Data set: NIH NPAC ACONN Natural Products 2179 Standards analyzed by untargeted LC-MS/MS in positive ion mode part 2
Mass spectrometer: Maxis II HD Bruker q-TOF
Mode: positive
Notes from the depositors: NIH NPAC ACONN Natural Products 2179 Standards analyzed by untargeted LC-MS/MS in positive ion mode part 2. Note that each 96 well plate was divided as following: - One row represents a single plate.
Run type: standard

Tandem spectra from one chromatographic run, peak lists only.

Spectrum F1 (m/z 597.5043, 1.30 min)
- big peaks [above 20% of base peak]: 528.497 519.493 528.999
- mid-size peaks [5-20%]: 529.501 154.987 395.486 520.493 537.509 347.790 451.487

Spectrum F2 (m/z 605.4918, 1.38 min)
- big peaks [above 20% of base peak]: 170.957 545.488 152.946 575.489
- mid-size peaks [5-20%]: 188.969 565.966 168.963 536.478 171.962 321.928

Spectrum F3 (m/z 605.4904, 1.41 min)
- big peaks [above 20% of base peak]: 170.958 545.491 152.946
- mid-size peaks [5-20%]: 575.498 155.934 153.946 527.471 536.480 489.481 321.938

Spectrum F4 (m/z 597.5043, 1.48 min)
- big peaks [above 20% of base peak]: 528.496 529.005 519.493 519.989
- mid-size peaks [5-20%]: 507.492 537.495 565.968 451.495 174.993 545.969

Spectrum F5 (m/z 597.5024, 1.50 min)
- big peaks [above 20% of base peak]: 528.496
- mid-size peaks [5-20%]: 519.498 565.960 537.496 529.001 507.501 498.490 451.484 154.986 136.974

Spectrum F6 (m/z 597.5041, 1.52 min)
- big peaks [above 20% of base peak]: 528.494 519.495
- mid-size peaks [5-20%]: 528.997 451.488 537.499 565.954 498.493 170.955 508.020 175.990

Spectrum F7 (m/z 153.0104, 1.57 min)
- big peaks [above 20% of base peak]: 97.007 78.997 140.979 141.017
- mid-size peaks [5-20%]: 123.008 110.020 104.994 108.988 79.021 101.013

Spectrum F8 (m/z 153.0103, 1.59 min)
- big peaks [above 20% of base peak]: 97.007 78.996 140.980 123.008 141.018
- mid-size peaks [5-20%]: 118.017 108.992 122.969 110.020 141.989

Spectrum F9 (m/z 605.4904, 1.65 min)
- big peaks [above 20% of base peak]: 545.490 170.958 152.947 155.936 545.993
- mid-size peaks [5-20%]: 171.960 188.967 575.992 123.992 546.477

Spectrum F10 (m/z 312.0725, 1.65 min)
- big peaks [above 20% of base peak]: 220.061 266.065
- mid-size peaks [5-20%]: 165.019 137.024 182.046 221.066 248.058
- small peaks [below 5%]: 192.064 174.057 167.038

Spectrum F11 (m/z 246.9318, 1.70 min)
- big peaks [above 20% of base peak]: 159.007 186.928 187.001 171.905 143.983 143.012 125.001 153.893 90.903 168.917

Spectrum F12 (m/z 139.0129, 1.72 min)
- big peaks [above 20% of base peak]: 97.007 78.997 99.005 122.970
- mid-size peaks [5-20%]: 118.017 98.001 88.988 104.956 109.015 79.022

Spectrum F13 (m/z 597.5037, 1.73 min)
- big peaks [above 20% of base peak]: 528.495 519.492
- mid-size peaks [5-20%]: 528.992 136.979 537.505 565.962 321.923 566.958 529.502 519.742

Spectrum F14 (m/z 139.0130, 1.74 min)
- big peaks [above 20% of base peak]: 97.007 78.997
- mid-size peaks [5-20%]: 109.013 95.008 79.022 122.969 108.989 104.961
- small peaks [below 5%]: 115.023 125.955

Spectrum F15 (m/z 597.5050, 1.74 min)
- big peaks [above 20% of base peak]: 528.501 519.492 529.501
- mid-size peaks [5-20%]: 136.975 565.962 528.995 472.487 537.503 519.991 442.496

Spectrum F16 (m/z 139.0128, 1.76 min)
- big peaks [above 20% of base peak]: 97.007 78.996
- mid-size peaks [5-20%]: 123.977 99.006 118.017 122.969 88.992 79.019 95.997 86.994

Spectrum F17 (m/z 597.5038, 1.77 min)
- big peaks [above 20% of base peak]: 528.496 519.492
- mid-size peaks [5-20%]: 528.996 537.505 451.494 395.482 172.995 499.003 565.959 339.969

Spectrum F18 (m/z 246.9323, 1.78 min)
- big peaks [above 20% of base peak]: 159.008 187.004 171.906 186.927 168.992 143.014 153.894 168.918 143.981 189.913

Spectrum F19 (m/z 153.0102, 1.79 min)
- big peaks [above 20% of base peak]: 97.007 78.996 140.980 108.992 101.012
- mid-size peaks [5-20%]: 141.017 104.994 139.001 123.008 115.017

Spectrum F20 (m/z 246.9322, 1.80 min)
- big peaks [above 20% of base peak]: 159.007 186.928 187.003 153.894 168.916 143.012 171.904 189.913 143.982 125.003

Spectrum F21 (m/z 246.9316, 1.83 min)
- big peaks [above 20% of base peak]: 159.007 186.927 187.002 171.904 143.011 153.894 168.916 143.984 140.997
- mid-size peaks [5-20%]: 125.001

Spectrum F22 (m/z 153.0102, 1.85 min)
- big peaks [above 20% of base peak]: 97.008 141.017 140.979 78.996 101.015
- mid-size peaks [5-20%]: 104.994 123.007 110.018 139.001 118.014

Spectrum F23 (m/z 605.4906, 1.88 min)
- big peaks [above 20% of base peak]: 170.957 545.490 152.946
- mid-size peaks [5-20%]: 137.924 155.931 188.967 168.962 575.480 545.980 247.943

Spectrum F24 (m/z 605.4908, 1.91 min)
- big peaks [above 20% of base peak]: 170.958 545.487 545.989 152.948 188.969
- mid-size peaks [5-20%]: 168.963 575.483 247.933 565.960 566.489

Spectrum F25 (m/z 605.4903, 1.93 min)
- big peaks [above 20% of base peak]: 170.958 545.491 152.946 575.484 545.986
- mid-size peaks [5-20%]: 188.969 536.480 247.927 566.487 123.989

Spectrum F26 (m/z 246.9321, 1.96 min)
- big peaks [above 20% of base peak]: 186.929 159.007 171.906 168.919 187.003 143.982 143.011 153.893 168.992 189.909

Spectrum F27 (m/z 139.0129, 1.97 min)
- big peaks [above 20% of base peak]: 97.007 78.996 79.020
- mid-size peaks [5-20%]: 88.990 122.968 99.004 90.979 127.003 110.009 96.009

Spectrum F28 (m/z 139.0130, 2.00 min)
- big peaks [above 20% of base peak]: 97.008 78.996
- mid-size peaks [5-20%]: 115.020 122.970 109.013 88.991
- small peaks [below 5%]: 104.017 79.022 124.966 101.004

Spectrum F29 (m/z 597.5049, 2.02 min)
- big peaks [above 20% of base peak]: 528.495 519.495
- mid-size peaks [5-20%]: 529.009 537.502 565.954 451.494 529.496 321.932 95.012 172.994

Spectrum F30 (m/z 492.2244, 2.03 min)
- big peaks [above 20% of base peak]: 492.224 330.172 137.059
- mid-size peaks [5-20%]: 161.059 143.048 285.111 331.170 178.089 151.076 115.056
